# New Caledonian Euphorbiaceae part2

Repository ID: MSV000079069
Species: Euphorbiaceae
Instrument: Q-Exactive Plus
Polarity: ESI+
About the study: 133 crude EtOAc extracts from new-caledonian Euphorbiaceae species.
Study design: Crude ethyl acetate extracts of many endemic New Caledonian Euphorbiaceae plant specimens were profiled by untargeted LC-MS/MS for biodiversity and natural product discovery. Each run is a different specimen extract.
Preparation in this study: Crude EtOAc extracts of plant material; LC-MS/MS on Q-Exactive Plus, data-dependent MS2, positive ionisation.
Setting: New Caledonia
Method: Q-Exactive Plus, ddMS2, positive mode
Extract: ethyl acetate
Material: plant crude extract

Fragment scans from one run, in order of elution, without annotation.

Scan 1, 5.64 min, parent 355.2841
67.0549; 0.463
69.0705; 0.369
81.0704; 1.000
83.0861; 0.397
95.0859; 0.967
97.1017; 0.329
107.0856; 0.360
109.1015; 0.577
121.1015; 0.480
123.1170; 0.431

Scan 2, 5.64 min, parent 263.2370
67.0549; 0.587
81.0704; 0.952
93.0703; 0.262
95.0859; 1.000
107.0858; 0.231
109.1014; 0.650
121.1013; 0.219
123.1169; 0.242
133.1012; 0.219
263.2368; 0.207

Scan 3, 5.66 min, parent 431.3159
95.0858; 0.169
107.0855; 0.170
109.1017; 0.135
119.0857; 0.127
121.1015; 0.158
133.1010; 0.234
147.1169; 0.186
161.1327; 0.116
189.1637; 0.266
235.1691; 1.000

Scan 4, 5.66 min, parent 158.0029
74.9381; 0.238
76.9335; 0.085
78.9975; 0.186
92.9485; 0.077
97.0080; 0.316
106.9922; 0.902
115.9643; 0.625
117.9597; 0.241
125.0026; 1.000
133.9747; 0.108

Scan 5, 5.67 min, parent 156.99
74.9381; 0.315
78.9975; 0.043
92.9484; 0.108
97.0079; 0.087
106.9922; 0.211
115.9642; 1.000
125.0026; 0.250
133.9746; 0.176

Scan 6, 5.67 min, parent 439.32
81.0704; 0.378
95.0859; 1.000
107.0858; 0.754
109.1014; 0.813
119.0857; 0.431
121.1013; 0.794
133.1012; 0.511
135.1168; 0.493
147.1168; 0.497
189.1636; 0.498

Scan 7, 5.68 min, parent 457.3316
81.0704; 0.481
95.0859; 1.000
107.0859; 0.511
109.1015; 0.926
119.0858; 0.404
121.1014; 0.771
133.1011; 0.426
135.1169; 0.554
147.1167; 0.407
177.1637; 0.462

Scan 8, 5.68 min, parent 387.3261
81.0703; 0.621
93.0703; 0.452
95.0860; 0.870
107.0860; 1.000
109.1015; 0.816
121.1013; 0.833
123.1169; 0.780
135.1167; 0.579
149.1325; 0.508
163.1481; 0.617

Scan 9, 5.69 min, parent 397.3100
95.0859; 0.395
107.0858; 0.223
109.1014; 0.277
119.0856; 0.227
121.1012; 0.364
133.1012; 0.277
135.1168; 0.314
147.1167; 0.792
161.1323; 1.000
191.1793; 0.269

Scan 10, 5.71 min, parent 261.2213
79.0549; 0.510
81.0704; 0.773
93.0703; 1.000
95.0859; 0.734
107.0859; 0.830
121.1013; 0.917
135.1168; 0.733
149.1324; 0.516
243.2107; 0.681
261.2211; 0.766

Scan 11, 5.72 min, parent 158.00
74.9381; 0.234
76.9335; 0.082
78.9976; 0.171
92.9485; 0.075
97.0080; 0.324
106.9923; 0.915
115.9643; 0.626
117.9597; 0.253
125.0027; 1.000
133.9747; 0.111

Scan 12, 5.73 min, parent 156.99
74.9381; 0.315
92.9485; 0.089
97.0080; 0.081
106.9923; 0.231
115.9643; 1.000
125.0027; 0.264
133.9747; 0.190

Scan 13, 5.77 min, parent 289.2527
81.0703; 0.238
95.0859; 0.410
109.1014; 0.188
121.1016; 0.142
139.1118; 0.531
149.1324; 0.136
151.1481; 0.151
153.1274; 1.000
271.2417; 0.379
289.2523; 0.358

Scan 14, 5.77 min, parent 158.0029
74.9381; 0.247
76.9335; 0.091
78.9975; 0.173
92.9485; 0.075
97.0080; 0.316
106.9922; 0.876
115.9643; 0.639
117.9597; 0.261
125.0026; 1.000
133.9746; 0.122

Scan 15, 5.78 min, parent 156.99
74.9381; 0.313
78.9975; 0.044
92.9485; 0.103
97.0079; 0.073
106.9922; 0.214
115.9642; 1.000
125.0026; 0.235
133.9746; 0.186

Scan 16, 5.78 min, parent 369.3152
81.0704; 0.463
95.0859; 1.000
107.0858; 0.604
109.1015; 0.454
119.0859; 0.318
121.1013; 0.658
135.1170; 0.492
161.1324; 0.406
175.1482; 0.388
189.1634; 0.374

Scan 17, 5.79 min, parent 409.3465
95.0858; 0.766
107.0857; 0.594
109.1013; 0.511
121.1013; 0.607
133.1012; 0.389
149.1324; 0.699
175.1481; 0.430
177.1636; 0.841
203.1793; 1.000
205.1585; 0.604

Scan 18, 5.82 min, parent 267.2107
81.0703; 0.096
123.1170; 0.250
131.0856; 1.000
145.1006; 0.080
157.1009; 0.085
171.1165; 0.102
183.1169; 0.100
197.1324; 0.108
211.1484; 0.082
267.2101; 0.175

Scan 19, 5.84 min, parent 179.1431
67.0548; 0.855
79.0547; 0.622
81.0704; 1.000
91.0546; 0.472
93.0702; 0.527
95.0859; 0.907
119.0857; 0.560
155.9747; 0.617
161.1323; 0.382
179.1429; 0.897

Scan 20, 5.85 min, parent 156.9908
74.9381; 0.311
92.9486; 0.099
97.0080; 0.067
106.9923; 0.189
115.9644; 1.000
125.0027; 0.214
133.9748; 0.173

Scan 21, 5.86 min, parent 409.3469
81.0704; 0.552
95.0860; 1.000
107.0859; 0.759
109.1015; 0.556
121.1014; 0.781
135.1169; 0.909
147.1170; 0.571
161.1324; 0.549
189.1637; 0.550
191.1794; 0.845

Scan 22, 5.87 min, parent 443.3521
95.0860; 0.417
109.1014; 0.349
121.1015; 0.281
135.1169; 0.286
177.1638; 0.269
189.1639; 0.266
217.1590; 0.294
231.1747; 0.409
425.3411; 0.661
443.3522; 1.000

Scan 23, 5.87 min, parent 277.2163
67.0549; 0.214
79.0548; 0.442
81.0704; 0.379
93.0703; 1.000
95.0859; 0.247
107.0858; 0.495
121.1013; 0.317
135.1169; 0.326
149.1324; 0.196
235.1692; 0.233

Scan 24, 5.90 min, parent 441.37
81.0704; 0.509
95.0859; 1.000
107.0858; 0.701
109.1015; 0.711
121.1013; 0.721
133.1011; 0.473
135.1169; 0.636
147.1168; 0.565
161.1323; 0.524
191.1794; 0.500

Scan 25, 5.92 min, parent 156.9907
74.9381; 0.306
92.9484; 0.099
97.0079; 0.057
106.9922; 0.172
115.9642; 1.000
125.0026; 0.192
133.9746; 0.177

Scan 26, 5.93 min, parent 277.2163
67.0549; 0.630
69.0705; 0.487
79.0548; 0.562
81.0340; 0.573
81.0704; 0.678
93.0703; 1.000
95.0496; 0.393
95.0859; 0.467
107.0859; 0.583
121.1014; 0.387

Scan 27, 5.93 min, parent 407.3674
81.0704; 0.481
95.0860; 1.000
107.0859; 0.535
109.1015; 0.770
119.0858; 0.391
121.1014; 0.533
123.1170; 0.381
149.1325; 0.380
159.1169; 0.392
161.1326; 0.437

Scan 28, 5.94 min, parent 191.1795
69.0706; 0.320
83.0862; 0.160
93.0705; 0.245
95.0861; 0.816
107.0860; 0.436
109.1016; 0.469
121.1016; 0.822
135.1171; 0.790
149.1329; 0.195
191.1798; 1.000

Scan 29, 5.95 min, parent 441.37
81.0704; 0.533
95.0860; 1.000
107.0859; 0.578
109.1015; 0.737
121.1015; 0.698
135.1169; 0.674
147.1169; 0.585
149.1325; 0.564
191.1793; 0.530
203.1793; 0.535

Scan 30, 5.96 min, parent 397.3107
81.0704; 0.275
95.0860; 0.506
109.1015; 0.364
119.0857; 0.296
121.1014; 0.472
133.1013; 0.392
135.1169; 0.415
147.1169; 1.000
161.1326; 0.903
203.1793; 0.303

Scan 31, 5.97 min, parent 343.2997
81.0705; 0.673
95.0860; 1.000
107.0859; 0.469
109.1015; 0.726
121.1014; 0.491
123.1171; 0.478
135.1170; 0.464
137.1326; 0.479
147.1170; 0.300
149.1326; 0.352

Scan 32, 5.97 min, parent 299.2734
81.0704; 0.486
95.0860; 1.000
109.1015; 0.812
121.1015; 0.474
123.1171; 0.471
147.1169; 0.567
161.1326; 0.587
189.1639; 0.521
203.1795; 0.493
299.2734; 0.715

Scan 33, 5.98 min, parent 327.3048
81.0704; 0.716
95.0860; 1.000
107.0859; 0.362
109.1015; 0.598
121.1014; 0.425
123.1170; 0.520
137.1325; 0.436
175.1482; 0.573
189.1637; 0.711
327.3042; 0.466

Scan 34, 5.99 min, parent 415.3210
87.0445; 1.000
95.0859; 0.657
107.0858; 0.446
109.1016; 0.552
119.0859; 0.380
121.1014; 0.554
135.1169; 0.416
147.1166; 0.682
149.1321; 0.388
161.1324; 0.826

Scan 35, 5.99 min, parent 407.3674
81.0704; 0.560
95.0860; 1.000
107.0859; 0.397
109.1015; 0.856
121.1014; 0.439
123.1170; 0.393
135.1170; 0.434
137.1324; 0.371
149.1324; 0.458
407.3686; 0.452

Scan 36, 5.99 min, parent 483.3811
69.0704; 0.015
81.0704; 0.022
93.0702; 0.017
95.0858; 0.032
109.1016; 0.022
121.1018; 0.019
123.1168; 0.019
135.1171; 0.015
191.1800; 0.015
483.3822; 1.000

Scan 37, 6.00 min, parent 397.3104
81.0704; 0.279
95.0860; 0.481
107.0860; 0.260
109.1016; 0.285
121.1015; 0.394
133.1013; 0.286
135.1170; 0.328
147.1169; 0.669
161.1326; 1.000
191.1796; 0.244

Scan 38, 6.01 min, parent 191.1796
69.0705; 0.273
83.0861; 0.184
93.0703; 0.243
95.0859; 0.727
107.0859; 0.413
109.1015; 0.438
121.1014; 0.839
135.1169; 0.697
149.1326; 0.188
191.1794; 1.000

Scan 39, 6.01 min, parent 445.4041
81.0704; 0.527
95.0859; 1.000
107.0859; 0.591
109.1014; 0.968
121.1013; 0.691
123.1170; 0.489
135.1169; 0.723
149.1325; 0.692
163.1480; 0.422
191.1794; 0.436

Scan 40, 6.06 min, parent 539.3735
95.0860; 0.174
107.0859; 0.119
119.0857; 0.121
133.1013; 0.124
135.1171; 0.161
153.0546; 1.000
177.0551; 0.126
179.0702; 0.250
189.1640; 0.164
205.0857; 0.119

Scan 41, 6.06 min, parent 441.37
81.0704; 0.578
95.0859; 1.000
107.0859; 0.742
109.1014; 0.848
121.1013; 0.917
133.1013; 0.507
135.1168; 0.895
147.1169; 0.477
149.1325; 0.466
161.1322; 0.477

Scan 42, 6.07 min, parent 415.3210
81.0704; 0.417
95.0859; 1.000
107.0858; 0.695
109.1014; 0.627
119.0856; 0.399
121.1013; 0.740
135.1168; 0.594
147.1166; 0.497
161.1324; 0.436
191.1793; 0.827

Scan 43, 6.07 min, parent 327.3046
81.0704; 0.761
95.0859; 1.000
109.1015; 0.668
123.1170; 0.569
137.1325; 0.384
161.1325; 0.389
175.1480; 0.418
189.1635; 0.445
203.1795; 0.369
327.3038; 0.392

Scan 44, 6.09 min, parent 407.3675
81.0704; 0.507
95.0860; 1.000
107.0859; 0.512
109.1015; 0.754
119.0858; 0.387
121.1014; 0.547
135.1169; 0.404
149.1326; 0.383
159.1169; 0.384
161.1325; 0.421

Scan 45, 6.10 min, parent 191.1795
69.0705; 0.261
83.0861; 0.149
93.0703; 0.221
95.0860; 0.716
107.0859; 0.408
109.1015; 0.388
121.1014; 0.774
135.1169; 0.646
149.1325; 0.176
191.1795; 1.000

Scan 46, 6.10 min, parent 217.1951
81.0704; 0.288
95.0860; 0.556
107.0859; 0.408
109.1015; 0.673
119.0858; 0.303
121.1014; 0.436
133.1013; 0.284
147.1169; 0.479
161.1326; 0.663
217.1951; 1.000

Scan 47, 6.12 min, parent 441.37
81.0704; 0.524
95.0860; 1.000
107.0859; 0.731
109.1015; 0.715
119.0858; 0.454
121.1013; 0.615
123.1171; 0.529
135.1169; 0.688
147.1168; 0.499
149.1326; 0.467

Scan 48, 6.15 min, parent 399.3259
81.0704; 0.387
95.0859; 1.000
107.0858; 0.587
109.1014; 0.609
121.1013; 0.598
133.1012; 0.421
135.1169; 0.606
147.1169; 0.455
149.1325; 0.603
191.1794; 0.648

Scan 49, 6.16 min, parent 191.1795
69.0705; 0.235
83.0860; 0.128
93.0703; 0.194
95.0859; 0.623
107.0859; 0.361
109.1015; 0.323
121.1014; 0.669
135.1169; 0.567
149.1326; 0.151
191.1794; 1.000

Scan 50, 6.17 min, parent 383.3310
81.0704; 0.666
95.0859; 1.000
107.0859; 0.625
109.1015; 0.583
119.0857; 0.725
121.1014; 0.739
135.1169; 0.546
149.1325; 0.582
161.1325; 0.656
191.1793; 0.571

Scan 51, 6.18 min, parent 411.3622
95.0860; 0.327
107.0859; 0.195
109.1016; 0.229
119.0858; 0.191
121.1016; 0.217
133.1013; 0.288
135.1170; 0.226
147.1170; 0.258
189.1639; 1.000
203.1796; 0.190

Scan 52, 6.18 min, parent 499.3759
165.0896; 0.042
467.3498; 1.000
468.3524; 0.172
499.3789; 0.591

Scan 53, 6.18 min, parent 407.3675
81.0704; 0.596
95.0860; 0.983
107.0859; 0.549
109.1015; 1.000
121.1014; 0.529
135.1170; 0.446
147.1169; 0.425
149.1326; 0.460
161.1325; 0.519
407.3684; 0.420

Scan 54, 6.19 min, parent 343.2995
81.0704; 0.702
95.0859; 1.000
107.0858; 0.447
109.1014; 0.654
121.1013; 0.496
123.1170; 0.544
135.1168; 0.499
137.1325; 0.496
149.1324; 0.356
163.1479; 0.311

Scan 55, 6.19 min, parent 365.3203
81.0704; 0.660
95.0859; 0.816
107.0859; 0.496
109.1015; 0.541
119.0857; 0.547
121.1013; 0.462
149.1326; 0.626
159.1168; 0.887
161.1327; 0.525
365.3204; 1.000

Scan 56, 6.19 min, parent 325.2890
81.0704; 0.361
95.0859; 0.576
109.1015; 0.461
121.1014; 0.464
123.1170; 0.455
135.1169; 0.349
161.1324; 0.354
187.1481; 0.423
201.1637; 0.380
325.2887; 1.000

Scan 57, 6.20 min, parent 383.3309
81.0704; 0.736
95.0860; 1.000
107.0859; 0.686
109.1015; 0.596
119.0857; 0.858
121.1015; 0.764
135.1169; 0.620
149.1325; 0.663
161.1326; 0.782
191.1795; 0.597

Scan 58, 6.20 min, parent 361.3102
81.0705; 0.504
95.0860; 1.000
107.0859; 0.572
109.1015; 0.901
121.1014; 0.567
123.1172; 0.494
135.1170; 0.616
163.1481; 0.370
189.1639; 0.390
191.1791; 0.365

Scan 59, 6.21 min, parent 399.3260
81.0704; 0.544
95.0860; 1.000
107.0858; 0.695
109.1015; 0.669
121.1013; 0.716
133.1013; 0.466
135.1168; 0.631
147.1168; 0.441
149.1325; 0.657
191.1794; 0.507

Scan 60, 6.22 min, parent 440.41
62.0607; 0.376
81.0705; 0.306
95.0860; 0.480
102.0917; 0.367
107.0858; 0.295
109.1014; 0.402
121.1014; 0.343
135.1170; 0.281
283.2632; 0.875
340.3209; 1.000

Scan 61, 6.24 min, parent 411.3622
81.0704; 0.249
95.0859; 0.470
107.0858; 0.272
109.1014; 0.346
119.0857; 0.264
121.1012; 0.359
133.1012; 0.370
135.1169; 0.322
147.1168; 0.333
189.1637; 1.000

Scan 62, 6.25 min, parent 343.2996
81.0704; 0.614
95.0859; 1.000
107.0859; 0.482
109.1014; 0.739
121.1013; 0.481
123.1169; 0.446
135.1167; 0.444
137.1325; 0.515
147.1168; 0.324
149.1324; 0.331

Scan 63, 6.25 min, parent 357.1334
95.0860; 0.041
119.0494; 0.046
123.0442; 0.233
147.0441; 0.256
163.0392; 0.070
163.0752; 0.187
165.0549; 0.091
187.0756; 0.059
205.0858; 1.000
206.0893; 0.047

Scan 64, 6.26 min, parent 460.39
95.0859; 1.000
107.0858; 0.694
109.1014; 0.866
121.1013; 0.769
123.1170; 0.509
135.1167; 0.744
149.0961; 0.996
215.1789; 0.532
331.2625; 0.729
345.2785; 0.533

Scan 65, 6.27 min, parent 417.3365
95.0859; 1.000
107.0858; 0.596
109.1014; 0.604
121.1013; 0.726
135.1168; 0.876
147.1168; 0.503
149.1325; 0.463
159.1167; 0.470
161.1323; 0.441
191.1793; 0.437

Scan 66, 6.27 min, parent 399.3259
81.0704; 0.387
95.0859; 1.000
107.0858; 0.395
109.1014; 0.446
119.0857; 0.233
121.1013; 0.526
135.1168; 0.610
147.1167; 0.327
149.1324; 0.462
191.1793; 0.663

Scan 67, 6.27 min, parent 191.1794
69.0705; 0.253
83.0860; 0.154
93.0703; 0.207
95.0859; 0.681
107.0858; 0.398
109.1014; 0.337
121.1013; 0.744
135.1168; 0.667
149.1323; 0.161
191.1793; 1.000

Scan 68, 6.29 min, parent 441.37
81.0705; 0.434
95.0860; 1.000
107.0860; 0.495
109.1015; 0.843
119.0857; 0.402
121.1014; 0.650
123.1171; 0.384
135.1170; 0.499
147.1170; 0.384
149.1327; 0.399

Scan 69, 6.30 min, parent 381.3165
81.0705; 0.352
95.0860; 0.580
107.0859; 0.453
109.1016; 0.349
119.0859; 0.363
121.1014; 0.430
145.1014; 0.432
159.1170; 1.000
161.1326; 0.450
163.1483; 0.365

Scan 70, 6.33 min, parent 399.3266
81.0703; 0.429
95.0859; 1.000
107.0858; 0.449
109.1014; 0.517
121.1013; 0.537
135.1168; 0.601
147.1167; 0.383
149.1324; 0.472
161.1322; 0.253
191.1792; 0.567

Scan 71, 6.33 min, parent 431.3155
81.0703; 0.386
95.0858; 0.792
107.0858; 0.795
109.1013; 0.675
121.1012; 1.000
133.1011; 0.543
135.1169; 0.883
147.1167; 0.658
177.1274; 0.512
195.1376; 0.417

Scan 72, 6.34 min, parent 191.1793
69.0705; 0.245
83.0861; 0.117
93.0703; 0.184
95.0859; 0.618
107.0858; 0.365
109.1015; 0.318
121.1014; 0.721
135.1169; 0.591
149.1324; 0.171
191.1794; 1.000

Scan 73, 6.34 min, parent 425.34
95.0859; 1.000
107.0858; 0.521
109.1014; 0.803
119.0857; 0.543
121.1013; 0.688
133.1012; 0.558
135.1169; 0.570
147.1169; 0.513
161.1324; 0.563
191.1793; 0.639

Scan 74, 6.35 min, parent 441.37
81.0704; 0.491
95.0859; 1.000
107.0858; 0.569
109.1014; 0.780
119.0857; 0.393
121.1013; 0.657
123.1169; 0.434
135.1168; 0.615
147.1168; 0.410
149.1324; 0.387

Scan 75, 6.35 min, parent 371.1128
79.0547; 0.146
107.0495; 0.787
124.0520; 0.113
125.0601; 0.063
161.0597; 0.133
167.0703; 0.914
217.0495; 1.000
268.2636; 0.076
293.0803; 0.086
299.0912; 0.191

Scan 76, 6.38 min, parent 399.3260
81.0704; 0.479
95.0859; 1.000
107.0859; 0.489
109.1015; 0.538
121.1013; 0.619
133.1012; 0.333
135.1169; 0.658
147.1167; 0.382
149.1325; 0.455
191.1794; 0.437

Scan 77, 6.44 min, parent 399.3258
81.0704; 0.666
95.0860; 1.000
109.1015; 0.476
121.1015; 0.236
123.1170; 0.431
135.1169; 0.257
137.1326; 0.962
147.1169; 0.181
149.1325; 0.205
173.1325; 0.182

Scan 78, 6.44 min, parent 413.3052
93.0703; 0.629
95.0860; 0.855
107.0859; 1.000
109.1015; 0.858
121.1013; 0.894
133.1013; 0.736
135.1168; 0.632
147.1168; 0.684
175.1118; 0.707
301.2159; 0.775

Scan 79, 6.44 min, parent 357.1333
119.0495; 0.048
123.0442; 0.241
147.0441; 0.270
163.0391; 0.091
163.0753; 0.223
165.0547; 0.102
187.0755; 0.063
205.0859; 1.000
206.0895; 0.053

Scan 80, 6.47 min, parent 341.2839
81.0704; 0.565
93.0703; 0.412
95.0859; 1.000
107.0858; 0.770
109.1015; 0.646
121.1013; 0.813
123.1170; 0.445
133.1012; 0.394
135.1169; 0.701
189.1638; 0.527

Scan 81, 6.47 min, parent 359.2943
81.0704; 0.319
95.0859; 0.794
107.0859; 0.470
109.1015; 1.000
121.1013; 0.485
127.1119; 0.437
133.1012; 0.411
135.1168; 0.390
147.1170; 0.317
161.1323; 0.269

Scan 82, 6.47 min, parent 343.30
81.0704; 0.722
95.0860; 1.000
107.0858; 0.513
109.1015; 0.873
121.1014; 0.619
123.1170; 0.689
133.1014; 0.329
135.1169; 0.673
163.1482; 0.566
189.1639; 0.404

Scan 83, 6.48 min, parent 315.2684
81.0704; 0.459
95.0860; 0.921
107.0859; 0.651
109.1015; 1.000
121.1012; 0.626
135.1169; 0.428
147.1170; 0.432
161.1325; 0.516
187.1481; 0.523
297.2574; 0.710

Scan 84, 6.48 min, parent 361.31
81.0704; 0.447
95.0860; 0.840
107.0859; 0.521
109.1015; 1.000
121.1014; 0.596
123.1170; 0.454
127.1119; 0.380
135.1171; 0.461
149.1326; 0.424
189.1641; 0.380

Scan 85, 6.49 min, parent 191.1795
63.8916; 0.204
69.0705; 0.283
93.0703; 0.269
95.0859; 0.766
107.0858; 0.443
109.1015; 0.414
121.1013; 0.803
135.1169; 0.741
149.1324; 0.230
191.1794; 1.000

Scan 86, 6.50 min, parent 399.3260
81.0704; 0.500
95.0860; 1.000
107.0858; 0.431
109.1015; 0.402
121.1014; 0.429
135.1169; 0.501
147.1169; 0.312
149.1323; 0.422
161.1325; 0.345
191.1794; 0.451

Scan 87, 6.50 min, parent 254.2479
55.0550; 0.298
57.0706; 0.560
69.0705; 0.911
81.0704; 0.395
83.0861; 1.000
95.0859; 0.372
97.1016; 0.759
100.0760; 0.315
121.1014; 0.317
135.1169; 0.332

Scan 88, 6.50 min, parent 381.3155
81.0704; 0.599
95.0859; 0.869
107.0859; 0.691
109.1015; 0.547
119.0858; 0.564
147.1169; 0.577
149.1326; 0.564
159.1168; 0.590
161.1326; 0.734
175.1482; 1.000

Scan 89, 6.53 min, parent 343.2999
81.0704; 0.493
93.0703; 0.296
95.0860; 0.875
107.0859; 0.518
109.1015; 1.000
121.1014; 0.465
123.1170; 0.337
135.1169; 0.472
189.1640; 0.293
191.1795; 0.303

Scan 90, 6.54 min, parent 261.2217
79.0549; 0.551
81.0705; 0.785
93.0704; 1.000
95.0861; 0.703
107.0860; 0.920
121.1015; 0.956
135.1171; 0.795
149.1328; 0.623
243.2111; 0.620
261.2216; 0.719

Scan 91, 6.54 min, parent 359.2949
81.0705; 0.282
95.0861; 0.734
107.0860; 0.424
109.1016; 1.000
121.1016; 0.475
127.1121; 0.376
133.1014; 0.367
135.1170; 0.309
189.1641; 0.307
229.1956; 0.287

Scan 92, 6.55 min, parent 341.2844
95.0861; 1.000
107.0860; 0.629
109.1016; 0.625
119.0858; 0.386
121.1015; 0.818
133.1014; 0.358
135.1170; 0.412
147.1169; 0.389
161.1328; 0.369
189.1639; 0.673

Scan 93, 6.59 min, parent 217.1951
81.0705; 0.332
95.0860; 0.629
107.0859; 0.497
109.1015; 0.631
119.0858; 0.360
121.1014; 0.516
133.1012; 0.333
147.1168; 0.500
161.1325; 0.726
217.1950; 1.000

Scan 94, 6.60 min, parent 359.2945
81.0705; 0.345
95.0860; 0.680
107.0859; 0.349
109.1016; 1.000
121.1016; 0.485
127.1120; 0.385
133.1014; 0.293
135.1169; 0.406
147.1167; 0.314
229.1949; 0.268

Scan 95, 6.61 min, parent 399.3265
81.0704; 0.639
85.0654; 0.670
95.0860; 1.000
107.0859; 0.723
109.1015; 0.620
119.0858; 0.785
121.1014; 0.720
135.1170; 0.604
161.1326; 0.961
175.1483; 0.601

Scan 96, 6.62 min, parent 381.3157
81.0704; 0.694
95.0860; 0.718
107.0858; 0.679
119.0858; 0.594
121.1015; 0.562
133.1013; 0.539
135.0806; 0.512
147.1169; 0.579
161.1326; 0.834
175.1481; 1.000

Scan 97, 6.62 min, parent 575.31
137.0598; 0.043
163.0755; 0.062
217.1222; 0.065
235.1329; 0.221
263.1278; 1.000
264.1312; 0.229

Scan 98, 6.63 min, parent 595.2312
64.0536; 1.000
67.0716; 0.057
95.0860; 0.108
319.0878; 0.110
333.1096; 0.287
337.0961; 0.352

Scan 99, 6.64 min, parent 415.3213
95.0860; 0.906
107.0859; 0.544
109.1016; 0.610
121.1015; 0.679
135.1170; 0.762
149.1326; 0.557
159.1169; 0.521
173.1326; 0.620
177.1276; 0.642
191.1432; 1.000

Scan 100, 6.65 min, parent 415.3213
95.0859; 1.000
107.0858; 0.596
109.1014; 0.658
121.1013; 0.739
135.1168; 0.845
147.1168; 0.565
149.1324; 0.650
173.1324; 0.695
177.1272; 0.612
191.1429; 0.995
